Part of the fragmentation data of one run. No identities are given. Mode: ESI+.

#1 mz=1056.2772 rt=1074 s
(355.070 240)
(371.100 999)
(371.126 146)
(429.091 142)
(445.119 471)
(595.474 413)
(873.695 168)
(890.726 606)
(890.770 143)
(1056.279 603)

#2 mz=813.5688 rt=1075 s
(355.070 58)
(371.102 135)
(371.125 43)
(429.087 70)
(445.121 171)
(445.143 28)
(503.111 38)
(519.138 58)
(535.269 49)
(813.570 999)

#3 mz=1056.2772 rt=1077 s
(355.072 297)
(371.102 901)
(429.090 153)
(445.119 722)
(519.142 96)
(595.473 999)
(595.507 112)
(873.711 113)
(890.727 778)
(1056.277 629)

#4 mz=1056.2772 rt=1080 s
(355.070 255)
(371.102 999)
(371.138 100)
(429.090 187)
(445.121 463)
(595.474 714)
(873.696 264)
(890.725 737)
(890.757 194)
(1056.274 438)

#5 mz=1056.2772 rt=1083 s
(281.050 50)
(355.069 119)
(371.102 341)
(371.120 71)
(445.121 219)
(519.136 47)
(813.569 999)
(890.719 79)
(890.739 49)
(1056.276 194)

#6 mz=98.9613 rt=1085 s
(77.755 999)
(80.974 681)

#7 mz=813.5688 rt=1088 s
(137.133 121)
(197.085 134)
(219.253 101)
(261.219 68)
(464.367 81)
(535.266 95)
(595.468 306)
(595.728 75)
(778.666 67)
(813.570 999)

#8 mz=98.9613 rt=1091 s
(55.018 999)
(62.889 101)
(70.941 274)
(76.010 101)
(78.879 201)
(90.947 285)

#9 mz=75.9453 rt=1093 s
(54.771 390)
(68.625 472)
(72.938 999)

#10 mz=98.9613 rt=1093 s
(50.534 605)
(52.268 609)
(52.272 561)
(54.119 999)
(70.029 615)
(72.116 586)
(79.872 471)
(85.243 644)
(86.575 624)
(93.854 572)

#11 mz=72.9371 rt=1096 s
(57.070 999)
(70.158 603)

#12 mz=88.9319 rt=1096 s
(57.988 773)
(64.929 548)
(70.085 774)
(70.878 999)
(70.888 378)
(72.938 537)
(74.003 409)
(85.953 475)

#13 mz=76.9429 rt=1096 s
(51.022 999)
(52.988 210)
(54.747 300)
(54.757 166)
(59.346 239)
(66.417 296)
(66.436 138)

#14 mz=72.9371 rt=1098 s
(57.062 892)
(58.329 999)

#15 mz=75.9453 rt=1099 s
(51.953 433)
(56.665 441)
(57.738 999)
(59.113 360)
(62.848 482)
(64.967 751)
(64.972 561)
(66.013 370)
(74.188 899)
(74.197 551)

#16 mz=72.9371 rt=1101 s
(69.230 320)
(69.660 241)
(70.945 307)
(72.938 999)

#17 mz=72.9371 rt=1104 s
(57.932 478)
(57.990 305)
(70.944 315)
(72.937 999)

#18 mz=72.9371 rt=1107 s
(55.934 414)
(56.050 168)
(56.794 122)
(72.937 999)

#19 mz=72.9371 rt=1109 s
(53.939 134)
(55.936 142)
(64.636 147)
(72.937 999)

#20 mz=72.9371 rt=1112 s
(64.553 124)
(67.361 115)
(70.942 145)
(72.938 999)

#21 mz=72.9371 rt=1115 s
(58.477 211)
(69.934 246)
(72.937 999)

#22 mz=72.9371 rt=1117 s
(51.135 514)
(55.933 549)
(70.942 744)
(72.937 999)

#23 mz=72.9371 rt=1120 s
(52.744 215)
(58.642 215)
(72.937 999)

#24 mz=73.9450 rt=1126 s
(52.468 435)
(52.481 499)
(58.702 686)
(63.489 640)
(63.494 520)
(64.103 999)
(64.110 308)
(67.553 480)
(72.019 955)
(72.029 573)

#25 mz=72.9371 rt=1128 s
(67.935 157)
(72.937 999)

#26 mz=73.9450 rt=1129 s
(50.520 319)
(50.526 160)
(53.395 499)
(53.401 138)
(53.411 361)
(53.418 274)
(56.685 999)
(64.953 172)
(66.311 173)
(66.685 195)

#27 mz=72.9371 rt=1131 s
(52.295 178)
(56.171 180)
(56.815 186)
(60.986 191)
(72.938 999)

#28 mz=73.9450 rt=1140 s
(67.455 498)
(70.343 960)
(70.353 291)
(70.365 999)
(70.375 430)
(70.381 506)
(70.663 377)

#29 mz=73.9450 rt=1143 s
(59.224 999)

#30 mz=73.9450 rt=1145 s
(53.201 999)
(57.044 829)
(59.796 412)
(60.742 366)
(63.408 425)
(66.992 610)
(67.111 380)
(68.641 485)

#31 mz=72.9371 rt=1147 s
(72.937 999)

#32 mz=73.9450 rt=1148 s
(50.202 897)
(53.309 634)
(53.315 999)
(53.324 383)
(55.061 545)
(61.015 346)
(62.617 733)
(69.560 430)

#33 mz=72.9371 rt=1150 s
(58.003 295)
(72.936 999)

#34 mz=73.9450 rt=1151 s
(57.495 999)
(57.504 284)
(63.080 760)
(68.731 671)
(71.327 914)

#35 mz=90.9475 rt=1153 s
(68.556 61)
(72.939 999)
(72.964 85)
(72.969 57)
(73.561 75)
(77.157 57)
(80.804 245)
(80.812 86)
(84.726 75)
(84.742 61)

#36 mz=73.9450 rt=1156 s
(59.612 287)
(59.941 359)
(62.560 597)
(62.567 283)
(64.887 638)
(64.892 346)
(66.768 452)
(66.795 398)
(71.899 999)
(71.907 250)

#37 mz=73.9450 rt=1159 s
(52.321 999)
(52.333 179)
(54.716 253)
(58.214 783)
(58.231 159)
(59.778 598)
(65.771 285)
(65.775 224)
(66.773 758)
(66.783 198)

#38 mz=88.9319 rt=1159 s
(61.539 711)
(62.442 769)
(65.341 288)
(65.878 335)
(66.747 396)
(68.779 322)
(79.449 999)
(79.454 380)
(83.899 295)
(83.910 354)

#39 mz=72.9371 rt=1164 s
(64.553 539)
(69.070 999)

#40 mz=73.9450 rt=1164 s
(53.011 833)
(58.378 748)
(58.385 343)
(64.853 898)
(69.928 999)
(69.933 382)
(69.940 495)

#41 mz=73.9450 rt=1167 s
(52.197 873)
(57.550 999)
(57.806 452)
(58.843 426)
(60.236 507)
(60.261 349)
(60.534 373)
(63.279 973)
(69.918 493)
(71.943 402)

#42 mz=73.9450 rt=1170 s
(50.639 869)
(51.082 572)
(56.328 391)
(63.977 999)
(63.985 764)
(69.324 791)
(70.080 743)
(70.090 452)
(70.120 524)

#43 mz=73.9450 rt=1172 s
(52.429 999)
(52.439 232)
(52.712 247)
(54.341 570)
(54.347 345)
(56.827 242)
(59.246 330)
(69.372 537)

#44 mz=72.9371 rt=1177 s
(50.862 501)
(61.145 490)
(67.935 999)
(69.645 495)

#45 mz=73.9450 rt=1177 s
(54.995 631)
(56.487 534)
(60.380 897)
(62.808 999)
(67.609 509)
(69.324 679)
(72.286 512)

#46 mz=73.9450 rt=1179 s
(62.718 572)
(62.724 309)
(63.104 492)
(64.642 999)
(65.768 366)
(65.866 357)
(65.872 211)
(69.190 315)

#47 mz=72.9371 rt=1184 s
(57.374 999)
(72.937 735)

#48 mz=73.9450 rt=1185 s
(50.811 520)
(54.448 361)
(55.361 991)
(55.367 731)
(55.378 278)
(57.179 676)
(62.704 803)
(63.260 447)
(64.749 390)
(66.307 999)

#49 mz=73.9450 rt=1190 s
(51.266 178)
(51.327 495)
(51.333 471)
(59.256 402)
(61.976 169)
(61.982 266)
(62.978 999)
(63.545 841)
(67.504 234)
(68.423 237)

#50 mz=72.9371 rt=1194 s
(55.936 999)

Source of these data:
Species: Bacillus subtilis
Mass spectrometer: 6545 Q-TOF LC/MS
Preparation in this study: Culture extracts analysed by LC-MS/MS on an Agilent 6545 Q-TOF.
Sample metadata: strain: NCIB 3610
Dataset: Bacillus subtilis 3610 TTC induction preliminary results v1
